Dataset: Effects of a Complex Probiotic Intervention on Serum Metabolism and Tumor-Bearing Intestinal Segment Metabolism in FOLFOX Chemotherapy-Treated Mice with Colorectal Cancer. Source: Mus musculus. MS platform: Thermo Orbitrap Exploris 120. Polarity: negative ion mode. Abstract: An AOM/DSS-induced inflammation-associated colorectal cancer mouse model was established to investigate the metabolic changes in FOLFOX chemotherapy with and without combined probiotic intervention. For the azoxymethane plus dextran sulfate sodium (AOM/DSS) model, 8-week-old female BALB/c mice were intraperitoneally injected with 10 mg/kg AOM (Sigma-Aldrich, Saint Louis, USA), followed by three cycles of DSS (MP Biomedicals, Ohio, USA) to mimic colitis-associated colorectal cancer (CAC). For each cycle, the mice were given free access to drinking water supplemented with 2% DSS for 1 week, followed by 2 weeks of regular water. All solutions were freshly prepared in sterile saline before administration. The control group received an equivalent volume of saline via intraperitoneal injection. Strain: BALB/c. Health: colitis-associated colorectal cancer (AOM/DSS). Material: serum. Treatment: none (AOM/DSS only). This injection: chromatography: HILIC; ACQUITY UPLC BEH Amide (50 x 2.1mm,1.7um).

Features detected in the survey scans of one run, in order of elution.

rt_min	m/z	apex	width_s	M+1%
2.65	473.238	6.2e4	3	-
2.65	381.083	5.7e4	4	-
2.65	642.090	5.7e4	39	-
2.65	207.077	5.7e4	3	-
2.65	195.050	5.6e4	5	-
2.65	337.093	4.8e4	5	-
2.65	318.028	4.7e4	3	-
2.65	205.052	4.7e4	5	-
2.65	253.056	4.4e4	4	-
2.65	364.092	4.2e4	4	-
2.65	335.078	3.8e4	4	-
2.65	135.031	3.7e4	32	-
2.65	225.795	2.6e4	4	-
2.65	235.083	2.5e4	3	-
2.65	186.076	2.2e4	8	-
2.65	100.004	2.1e4	6	-
2.65	283.284	2.1e4	29	-
2.66	193.035	2.5e5	5	-
2.66	128.071	1.3e5	3	-
2.66	251.078	6.5e4	11	-
2.66	396.118	6.2e4	5	-
2.66	199.058	4.9e4	9	-
2.66	435.251	3.7e4	10	-
2.66	331.155	3.5e4	5	-
2.66	395.099	3.5e4	4	-
2.66	431.219	3.4e4	7	-
2.66	190.050	3.4e4	3	-
2.66	236.991	2.6e4	22	-
2.66	201.037	2.3e4	6	-
2.66	228.160	2.1e4	26	-
2.67	457.235	2.2e5	10	25
2.67	219.977	1.1e5	8	-
2.67	336.134	9.6e4	3	-
2.67	143.991	7.1e4	11	-
2.67	203.045	5.3e4	13	-
2.67	236.004	4.4e4	29	-
2.67	303.070	3.9e4	3	-
2.67	247.039	3.9e4	8	-
2.67	255.214	3.5e4	5	-
2.67	192.958	3.1e4	7	-
2.67	381.008	2.8e4	4	-
2.67	437.266	2.6e4	8	-
2.67	268.235	2.3e4	14	-
2.68	325.088	7.6e5	15	13
2.68	425.123	6.1e4	6	-
2.68	332.153	3.3e4	3	-
2.68	643.087	3.0e4	35	-
2.69	272.061	4.1e5	6	9
2.69	311.222	4.4e4	3	-
2.69	148.970	3.7e4	4	-
2.69	374.991	2.5e4	6	-
2.69	301.979	1.9e4	4	-
2.71	433.235	3.3e5	12	24
2.71	299.072	2.6e5	5	12
2.71	258.046	4.1e4	12	-
2.72	139.026	3.6e5	2	-
2.72	409.235	7.9e4	11	24
2.72	370.078	5.0e4	10	-
2.72	171.040	4.2e4	6	-
2.72	147.963	2.3e4	3	-
2.72	235.953	2.2e4	4	-
2.73	209.948	8.8e5	4	11
2.73	109.040	2.7e5	5	-
2.73	225.926	5.2e4	5	-
2.73	194.905	4.7e4	6	-
2.73	330.137	3.4e4	3	-
2.73	231.978	3.3e4	17	-
2.73	351.986	2.8e4	3	-
2.73	203.988	2.2e4	4	-
2.74	267.008	7.1e5	3	5
2.74	101.025	5.3e5	3	-
2.74	608.046	3.5e5	3	-
2.74	488.003	3.0e5	3	-
2.74	472.029	2.8e5	3	-
2.74	282.982	1.0e5	4	-
2.74	503.977	8.8e4	3	-
2.74	445.131	5.1e4	3	-
2.74	411.093	3.1e4	3	-
2.74	291.990	3.0e4	3	-
2.75	165.005	1.4e6	4	6
2.75	387.052	1.1e6	3	11
2.75	369.120	8.8e5	3	-
2.75	116.035	7.8e5	3	-
2.75	403.025	5.7e5	3	-
2.75	217.047	3.9e5	3	-
2.75	592.072	3.3e5	3	-
2.75	278.980	3.1e5	3	-
2.75	277.072	2.9e5	3	-
2.75	244.066	2.8e5	3	-
2.75	397.114	1.5e5	3	-
2.75	74.024	8.9e4	2	-
2.75	239.989	8.6e4	3	-
2.75	299.966	8.5e4	3	-
2.75	463.038	8.4e4	3	-
2.75	445.010	6.0e4	3	-
2.75	545.040	3.8e4	3	-
2.75	279.929	3.7e4	3	-
2.77	103.035	9.3e5	10	-
2.77	181.071	7.2e5	5	7
2.77	340.020	2.3e5	5	-
2.77	259.012	2.3e5	3	-
2.77	188.082	2.3e5	12	-
2.77	264.034	1.7e5	5	-
2.77	234.975	1.5e5	24	-
2.77	339.091	1.2e5	3	-
2.77	245.042	1.1e5	3	-
2.77	572.125	1.1e5	3	-
2.77	298.069	9.9e4	6	-
2.77	144.066	7.9e4	5	-
2.77	555.153	7.6e4	3	-
2.77	469.055	7.3e4	3	-
2.77	227.128	7.0e4	5	-
2.77	504.024	6.5e4	3	-
2.77	485.028	5.5e4	3	-
2.77	437.996	4.0e4	3	-
2.77	409.033	4.0e4	3	-
2.77	349.050	3.8e4	3	-
2.77	324.043	2.7e4	3	-
2.78	95.013	7.0e5	2	-
2.78	98.024	7.0e5	8	-
2.78	114.027	4.3e5	2	-
2.78	179.021	3.3e5	3	-
2.78	328.121	3.0e5	3	-
2.78	229.118	2.7e5	3	-
2.78	296.097	2.2e5	4	-
2.78	235.081	1.9e5	3	-
2.78	142.050	1.4e5	6	-
2.78	422.023	1.2e5	5	-
2.78	519.999	9.3e4	3	-
2.78	192.028	7.7e4	5	-
2.78	444.013	7.2e4	3	-
2.78	133.050	5.9e4	6	-
2.78	461.125	5.7e4	5	-
2.78	567.030	4.4e4	4	-
2.79	310.149	1.3e6	5	14
2.79	96.020	7.4e5	5	-
2.79	183.028	6.5e5	5	-
2.79	283.097	5.2e5	5	10
2.79	130.050	4.4e5	3	-
2.79	283.028	3.3e5	7	-
2.79	179.064	2.6e5	2	-
2.79	156.052	2.6e5	4	-
2.79	310.113	2.4e5	3	-
2.79	169.061	2.1e5	7	-
2.79	115.003	2.1e5	7	-
2.79	313.168	2.1e5	5	-
2.79	362.094	1.5e5	5	-
2.79	314.063	1.3e5	6	-
2.79	349.124	1.3e5	5	-
2.79	111.031	1.2e5	3	-
2.79	321.079	1.2e5	5	-
2.79	282.100	1.2e5	7	-
2.79	151.006	9.9e4	6	-
2.79	191.055	8.6e4	10	-
2.79	550.174	8.4e4	5	-
2.79	126.904	8.3e4	4	-
2.79	305.009	8.0e4	4	-
2.79	218.039	7.7e4	4	-
2.79	179.117	7.4e4	9	-
2.79	352.124	6.6e4	3	-
2.79	282.032	6.4e4	5	-
2.79	158.938	6.0e4	6	-
2.79	264.071	5.2e4	5	-
2.79	158.988	5.2e4	20	-
2.79	285.084	4.9e4	4	-
2.79	91.776	4.0e4	5	-
2.80	344.134	1.8e6	3	18
2.80	95.013	1.6e6	6	-
2.80	125.024	1.1e6	3	-
2.80	193.034	8.1e5	9	-
2.80	278.087	5.7e5	7	13
2.80	183.015	5.5e5	5	-
2.80	87.020	5.2e5	4	-
2.80	179.065	4.3e5	11	-
2.80	179.047	4.3e5	4	-
2.80	117.019	3.7e5	6	-
2.80	285.100	3.4e5	6	-
2.80	243.098	3.1e5	3	-
2.80	205.052	2.9e5	12	-
2.80	225.061	2.7e5	11	-
2.80	383.145	2.1e5	3	-
2.80	255.071	2.1e5	11	-
2.80	72.993	1.9e5	4	-
2.80	385.115	1.9e5	8	-
2.80	159.040	1.8e5	7	-
2.80	112.051	1.8e5	20	-
2.80	130.998	1.7e5	6	-
2.80	285.070	1.6e5	3	-
2.80	299.097	1.6e5	4	-
2.80	236.104	1.6e5	5	-
2.80	86.024	1.6e5	5	-
2.80	208.028	1.6e5	6	-
2.80	82.954	1.5e5	14	-
2.80	200.092	1.5e5	5	-
2.80	366.138	1.3e5	5	-
2.80	112.015	1.3e5	5	-
2.80	112.040	1.2e5	16	-
2.80	294.178	1.1e5	12	-
2.80	229.143	9.9e4	3	-
2.80	179.038	9.6e4	4	-
